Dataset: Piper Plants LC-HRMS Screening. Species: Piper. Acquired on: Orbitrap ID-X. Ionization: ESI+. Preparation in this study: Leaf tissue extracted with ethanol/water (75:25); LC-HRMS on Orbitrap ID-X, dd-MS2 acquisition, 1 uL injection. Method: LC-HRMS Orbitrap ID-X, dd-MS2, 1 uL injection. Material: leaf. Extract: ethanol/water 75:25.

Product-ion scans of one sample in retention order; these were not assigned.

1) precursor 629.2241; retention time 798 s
mzs = np.array([469.188, 496.178, 497.186, 509.182, 513.178, 523.200, 524.205, 525.120, 525.214, 528.197, 541.208, 551.197, 585.240, 586.207, 601.230, 629.225])
intensities = np.array([153, 58, 40, 44, 653, 78, 32, 31, 999, 34, 47, 45, 57, 154, 933, 159])

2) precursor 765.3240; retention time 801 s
mzs = np.array([473.198, 487.212, 499.212, 545.241, 573.249, 574.253, 601.244, 633.271])
intensities = np.array([30, 127, 32, 41, 999, 37, 155, 55])

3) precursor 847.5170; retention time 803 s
mzs = np.array([243.085, 335.261, 351.217, 519.297, 569.298, 685.469, 847.523])
intensities = np.array([46, 57, 234, 999, 461, 35, 892])

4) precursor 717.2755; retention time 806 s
mzs = np.array([341.687, 428.188, 429.200, 455.177, 456.183, 483.176, 484.178, 501.222, 527.165, 528.168, 529.217, 539.202, 540.204, 557.247, 585.245, 586.247, 589.278, 601.229, 615.245, 628.225, 629.234, 630.279, 643.251, 654.103, 658.268, 671.247])
intensities = np.array([35, 40, 69, 51, 42, 104, 43, 42, 258, 333, 69, 238, 442, 223, 999, 619, 31, 58, 44, 64, 207, 263, 537, 33, 281, 79])

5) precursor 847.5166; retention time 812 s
mzs = np.array([243.085, 335.258, 351.214, 407.239, 519.293, 569.294, 685.466, 847.518])
intensities = np.array([40, 31, 199, 32, 638, 999, 48, 938])

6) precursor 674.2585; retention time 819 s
mzs = np.array([86.096, 184.075, 442.198, 525.218, 569.243, 571.260, 637.084])
intensities = np.array([43, 798, 56, 522, 84, 999, 41])

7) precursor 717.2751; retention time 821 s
mzs = np.array([95.087, 97.102, 109.102, 306.279, 428.192, 429.198, 455.180, 456.184, 483.175, 511.208, 527.165, 528.168, 529.218, 539.201, 540.204, 557.246, 576.517, 585.245, 586.248, 601.234, 615.237, 629.239, 630.280, 643.251, 658.269, 671.245])
intensities = np.array([111, 42, 79, 44, 51, 74, 132, 53, 179, 54, 242, 193, 114, 192, 364, 267, 119, 999, 380, 47, 52, 148, 408, 436, 235, 81])

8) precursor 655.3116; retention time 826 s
mzs = np.array([111.920, 224.793, 433.238, 460.225, 463.212, 473.235, 477.229, 487.250, 491.248, 492.252, 515.244, 519.267, 520.284, 533.274, 549.278, 559.271, 561.287, 563.267, 564.274, 577.278, 578.290, 580.263, 591.265, 593.314, 605.279, 608.257, 619.292, 637.303, 640.285])
intensities = np.array([54, 49, 98, 52, 190, 90, 189, 53, 83, 61, 126, 57, 131, 63, 59, 354, 956, 588, 999, 135, 229, 218, 110, 378, 173, 154, 626, 253, 161])

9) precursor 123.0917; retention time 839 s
mzs = np.array([53.039, 55.054, 56.965, 58.998, 65.038, 67.041, 67.054, 72.935, 79.054, 80.049, 80.057, 81.070, 82.065, 95.049, 100.024, 106.065, 108.076, 123.092])
intensities = np.array([31, 71, 42, 30, 33, 49, 58, 11, 64, 64, 57, 114, 303, 22, 14, 15, 18, 999])

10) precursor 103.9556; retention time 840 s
mzs = np.array([58.065, 60.081, 60.957, 62.929])
intensities = np.array([365, 518, 97, 999])

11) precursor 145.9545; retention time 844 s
mzs = np.array([56.050, 59.931, 62.930, 63.928, 82.066, 100.077, 103.957, 104.960])
intensities = np.array([35, 35, 999, 112, 182, 200, 76, 46])

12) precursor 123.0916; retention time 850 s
mzs = np.array([53.038, 55.054, 56.965, 65.039, 67.041, 67.054, 79.054, 80.049, 80.057, 81.070, 82.014, 82.065, 95.049, 95.085, 100.025, 106.065, 108.076, 123.091])
intensities = np.array([22, 73, 43, 18, 64, 76, 92, 51, 59, 160, 14, 329, 32, 13, 16, 14, 15, 999])

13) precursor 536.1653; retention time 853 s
mzs = np.array([73.046, 91.057, 110.077, 119.084, 136.006, 149.044, 167.055, 221.084, 223.063, 225.043, 239.094, 281.051, 283.030, 299.062, 341.018, 344.976, 359.028, 415.038])
intensities = np.array([300, 124, 30, 31, 33, 658, 245, 129, 110, 69, 84, 588, 46, 999, 37, 282, 124, 92])

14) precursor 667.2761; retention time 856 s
mzs = np.array([517.224, 518.228, 535.234, 551.231, 561.214, 579.225, 593.239, 621.235])
intensities = np.array([526, 32, 237, 53, 115, 999, 52, 82])

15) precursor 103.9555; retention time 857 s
mzs = np.array([58.065, 60.081, 62.929])
intensities = np.array([377, 553, 999])

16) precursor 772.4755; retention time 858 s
mzs = np.array([95.085, 109.101, 111.043, 137.059, 161.132, 175.112, 184.074, 203.179, 213.164, 221.191, 231.174, 249.184, 277.180, 295.190, 320.221, 337.273, 351.216, 613.446])
intensities = np.array([59, 45, 70, 490, 36, 30, 43, 125, 55, 45, 194, 249, 999, 95, 92, 110, 53, 104])

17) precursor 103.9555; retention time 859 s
mzs = np.array([56.049, 58.065, 60.081, 62.929])
intensities = np.array([48, 341, 335, 999])

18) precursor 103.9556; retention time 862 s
mzs = np.array([58.065, 59.021, 60.081, 62.929])
intensities = np.array([303, 55, 439, 999])

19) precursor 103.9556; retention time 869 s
mzs = np.array([58.065, 60.081, 62.929])
intensities = np.array([368, 513, 999])

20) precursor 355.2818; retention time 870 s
mzs = np.array([65.997, 72.029, 76.042, 100.076, 115.964, 135.045, 145.101, 149.060, 163.917, 167.071, 181.864, 186.880, 189.174, 191.201, 214.875, 308.903, 314.117, 355.285])
intensities = np.array([45, 46, 43, 56, 66, 219, 59, 121, 57, 82, 46, 57, 51, 52, 154, 207, 81, 999])

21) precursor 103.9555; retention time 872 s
mzs = np.array([58.065, 60.081, 60.957, 62.929])
intensities = np.array([323, 494, 57, 999])

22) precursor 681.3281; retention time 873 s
mzs = np.array([86.096, 184.073, 185.077, 503.244, 549.285, 575.265, 593.275, 607.289, 635.285])
intensities = np.array([46, 999, 174, 370, 359, 116, 931, 70, 79])

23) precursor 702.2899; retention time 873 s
mzs = np.array([86.097, 87.045, 89.061, 133.088, 146.983, 177.115, 469.196, 513.095, 513.186, 519.410, 525.223, 571.266, 586.249, 614.248, 643.287])
intensities = np.array([36, 86, 656, 343, 44, 38, 105, 36, 780, 100, 434, 999, 36, 686, 709])

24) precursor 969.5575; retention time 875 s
mzs = np.array([513.177, 523.172, 550.184, 551.191, 555.187, 567.186, 572.189, 573.198, 577.169, 595.181, 609.197, 627.208, 645.218])
intensities = np.array([454, 150, 53, 108, 747, 119, 999, 46, 32, 83, 212, 196, 134])

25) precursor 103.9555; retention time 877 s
mzs = np.array([56.049, 58.065, 60.081, 62.929])
intensities = np.array([58, 379, 597, 999])

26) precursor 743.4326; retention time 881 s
mzs = np.array([85.029, 93.071, 95.087, 97.030, 147.119, 243.087, 247.134, 281.181, 335.263, 465.140, 465.217, 519.301, 581.391])
intensities = np.array([39, 35, 38, 41, 40, 51, 58, 38, 80, 34, 999, 614, 42])

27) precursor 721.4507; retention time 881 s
mzs = np.array([83.050, 83.087, 91.055, 93.071, 95.050, 95.087, 97.066, 105.071, 107.050, 107.087, 109.103, 117.072, 119.087, 121.103, 123.082, 123.118, 129.072, 131.087, 133.103, 135.119, 143.088, 145.104, 147.119, 149.135, 159.119, 161.098, 161.135, 163.151, 171.120, 173.135, 189.131, 207.141, 261.225, 281.180, 335.264, 541.398])
intensities = np.array([83, 111, 475, 999, 202, 552, 75, 473, 70, 348, 225, 134, 292, 282, 87, 69, 188, 178, 229, 215, 94, 185, 808, 100, 120, 85, 337, 75, 595, 83, 249, 331, 154, 639, 529, 183])

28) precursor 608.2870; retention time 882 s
mzs = np.array([420.230, 475.213, 476.237, 477.229, 502.236, 503.243, 521.252, 534.247, 548.241, 549.272, 608.279])
intensities = np.array([53, 154, 78, 58, 33, 303, 115, 31, 53, 999, 53])

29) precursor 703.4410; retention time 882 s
mzs = np.array([81.034, 81.071, 83.086, 87.045, 89.061, 90.064, 91.055, 93.071, 95.050, 95.087, 105.071, 107.087, 109.102, 117.071, 119.087, 121.067, 121.102, 129.071, 131.086, 133.088, 133.102, 134.091, 135.118, 145.065, 145.103, 147.117, 161.135, 171.119, 215.210, 218.040, 335.263, 419.201, 514.183, 571.261, 572.271, 629.376])
intensities = np.array([107, 276, 55, 102, 999, 121, 90, 269, 59, 203, 87, 95, 51, 60, 83, 51, 89, 59, 49, 481, 84, 74, 90, 68, 66, 67, 79, 73, 47, 44, 96, 50, 93, 59, 84, 52])

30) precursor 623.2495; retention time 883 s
mzs = np.array([446.249, 477.230, 491.210, 492.253, 501.229, 502.237, 519.240, 536.242, 551.266, 563.230, 565.368, 623.252])
intensities = np.array([35, 126, 511, 112, 116, 77, 78, 999, 75, 99, 35, 39])
